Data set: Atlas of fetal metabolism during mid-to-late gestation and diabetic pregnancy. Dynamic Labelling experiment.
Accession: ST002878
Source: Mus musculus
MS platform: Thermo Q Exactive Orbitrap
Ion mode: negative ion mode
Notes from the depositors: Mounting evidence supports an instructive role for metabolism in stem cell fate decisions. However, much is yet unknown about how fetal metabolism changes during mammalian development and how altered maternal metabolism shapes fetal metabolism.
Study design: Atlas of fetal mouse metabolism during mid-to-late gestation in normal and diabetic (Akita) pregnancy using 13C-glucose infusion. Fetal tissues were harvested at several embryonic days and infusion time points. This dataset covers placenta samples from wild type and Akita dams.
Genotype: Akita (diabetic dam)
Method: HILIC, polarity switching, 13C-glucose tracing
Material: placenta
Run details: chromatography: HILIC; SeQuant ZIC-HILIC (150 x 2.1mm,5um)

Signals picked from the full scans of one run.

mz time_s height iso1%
271.2269 249 1.4e4 -
350.8901 249 1.4e4 -
97.0393 249 1.4e4 -
140.0339 249 1.1e4 -
142.9905 252 1.1e5 -
294.9242 252 5.0e4 -
136.0267 252 4.9e4 -
168.0262 252 4.5e4 -
221.9787 252 3.0e4 -
297.1518 252 2.9e4 -
219.0972 252 2.4e4 -
137.0228 252 2.3e4 -
174.9837 252 1.9e4 -
310.8983 252 1.9e4 -
116.9330 252 1.7e4 -
184.0604 252 1.3e4 -
130.0810 256 1.9e5 -
160.0600 256 1.8e5 -
144.0440 256 1.7e5 -
206.0449 256 1.6e5 -
74.0233 256 1.6e5 -
207.0762 256 1.1e5 -
249.0064 256 1.1e5 -
139.0056 256 5.1e4 -
313.1371 256 4.9e4 -
104.0339 256 4.7e4 -
184.0003 256 4.6e4 -
464.7615 256 3.0e4 -
214.0683 256 2.6e4 -
162.0546 256 2.2e4 -
206.9101 256 2.2e4 -
169.0603 256 1.6e4 -
185.0554 256 1.5e4 -
299.1223 256 1.5e4 -
70.0284 256 1.3e4 -
188.0915 256 1.3e4 -
225.0757 256 1.2e4 -
260.8788 259 1.4e5 -
283.1629 259 1.1e5 -
158.0808 259 1.1e5 -
299.1367 259 8.5e4 -
170.0781 259 7.2e4 -
269.8792 259 5.0e4 -
230.0423 259 4.7e4 -
122.9742 259 4.1e4 -
84.0440 259 3.4e4 -
176.0703 259 3.2e4 -
176.0008 259 2.6e4 -
325.8454 259 2.5e4 -
166.0601 259 2.5e4 -
344.8220 259 1.9e4 -
299.2579 259 1.4e4 -
341.8191 259 1.3e4 -
225.0539 259 1.3e4 -
153.0906 259 1.3e4 -
130.0909 262 2.1e5 -
130.0805 262 1.8e5 -
130.0898 262 1.4e5 -
131.0829 262 1.0e5 -
342.8240 262 9.0e4 -
398.7902 262 4.9e4 -
186.0524 262 4.7e4 -
117.0542 262 4.1e4 -
174.0156 262 4.1e4 -
130.0935 262 3.9e4 -
113.0593 262 3.8e4 -
283.0672 262 3.7e4 -
221.0654 262 3.0e4 -
209.0684 262 2.8e4 -
262.8769 262 2.3e4 -
326.1864 262 2.2e4 -
360.7961 262 2.0e4 -
273.1811 262 2.0e4 -
386.1804 262 1.8e4 -
407.7905 262 1.6e4 -
163.1115 262 1.2e4 -
375.2468 262 1.1e4 -
203.0660 266 1.2e5 -
337.0429 266 6.5e4 -
358.7980 266 6.2e4 -
301.1193 266 5.7e4 -
182.0558 266 5.4e4 -
317.0930 266 4.3e4 -
161.0441 266 3.4e4 -
131.0338 266 3.3e4 -
122.0344 266 3.2e4 -
414.7642 266 2.8e4 -
82.0396 266 2.7e4 -
480.7355 266 2.2e4 -
146.0346 266 2.1e4 -
144.0552 266 2.0e4 -
366.1025 266 1.6e4 -
119.0237 266 1.6e4 -
123.0184 266 1.6e4 -
160.0501 266 1.5e4 -
75.0073 269 1.8e5 -
101.0230 269 1.2e5 -
137.0342 269 7.4e4 -
103.0135 269 4.8e4 -
224.0892 269 4.1e4 -
236.9174 269 2.9e4 -
152.0702 269 2.2e4 -
255.1090 269 2.1e4 -
374.7715 269 2.0e4 -
146.0709 269 1.6e4 -
248.0790 269 1.4e4 -
206.0761 269 1.3e4 -
294.9923 272 7.5e4 -
188.0346 272 6.3e4 -
335.0496 272 4.0e4 -
204.0089 272 4.0e4 -
183.0260 272 2.9e4 -
221.8894 272 1.8e4 -
208.0966 272 1.6e4 -
280.9073 272 1.4e4 -
155.0447 275 1.8e5 -
100.0389 275 1.3e5 -
319.0754 275 1.1e5 -
322.0590 275 1.0e5 -
293.1134 275 4.9e4 -
265.1218 275 4.7e4 -
180.0321 275 3.8e4 -
345.0202 275 3.6e4 -
426.9657 275 3.6e4 -
350.1079 275 3.5e4 -
158.0443 275 2.8e4 -
342.9838 275 2.7e4 -
354.0206 275 2.4e4 -
220.9821 275 2.2e4 -
259.1290 278 1.7e5 11
160.0964 278 9.9e4 -
270.0827 278 9.1e4 -
225.0980 278 6.9e4 -
267.0577 278 6.6e4 -
113.0342 278 5.7e4 -
267.0606 278 5.3e4 -
470.1871 278 4.0e4 -
307.1038 278 3.8e4 -
360.9944 278 3.5e4 -
508.1428 278 3.2e4 -
199.0363 278 2.5e4 -
369.9948 278 2.3e4 -
199.0963 278 2.3e4 -
478.1593 278 2.2e4 -
404.1659 278 2.1e4 -
272.0891 278 2.1e4 -
144.1096 278 2.1e4 -
178.0530 278 1.8e4 -
220.1178 278 1.8e4 -
348.0898 278 1.7e4 -
304.1027 281 1.3e5 -
406.1327 281 1.3e5 -
130.0914 281 1.2e5 -
281.0879 281 1.2e5 -
268.0697 281 1.2e5 -
158.9686 281 8.4e4 -
192.0322 281 7.3e4 -
264.1079 281 6.8e4 -
158.1171 281 6.4e4 -
302.0635 281 4.8e4 -
247.1650 281 4.4e4 -
114.9788 281 3.6e4 -
240.0633 281 3.6e4 -
189.0765 281 3.5e4 -
240.0454 281 3.1e4 -
165.0756 281 3.1e4 -
233.0766 281 2.7e4 -
130.0949 281 2.5e4 -
357.1243 281 2.4e4 -
402.0194 281 2.2e4 -
381.2016 281 2.2e4 -
522.0625 281 2.2e4 -
201.0758 281 1.9e4 -
134.9716 281 1.9e4 -
116.0779 281 1.9e4 -
307.1652 281 1.7e4 -
202.1072 284 2.2e5 14
144.9739 284 1.3e5 -
384.1510 284 1.0e5 -
187.0837 284 8.0e4 -
116.0745 284 7.4e4 -
364.0637 284 7.4e4 -
86.0233 284 6.9e4 -
332.0391 284 6.3e4 -
127.0750 284 5.3e4 -
238.0089 284 4.9e4 -
134.0807 284 4.4e4 -
84.0077 284 3.5e4 -
117.0674 284 3.4e4 -
316.0651 284 3.0e4 -
156.0623 284 3.0e4 -
211.1075 284 2.8e4 -
443.1222 284 2.8e4 -
187.0602 284 2.7e4 -
200.1028 284 2.4e4 -
249.0457 284 2.2e4 -
221.0807 284 1.9e4 -
188.0917 284 1.8e4 -
215.0914 284 1.7e4 -
320.1604 287 1.6e5 -
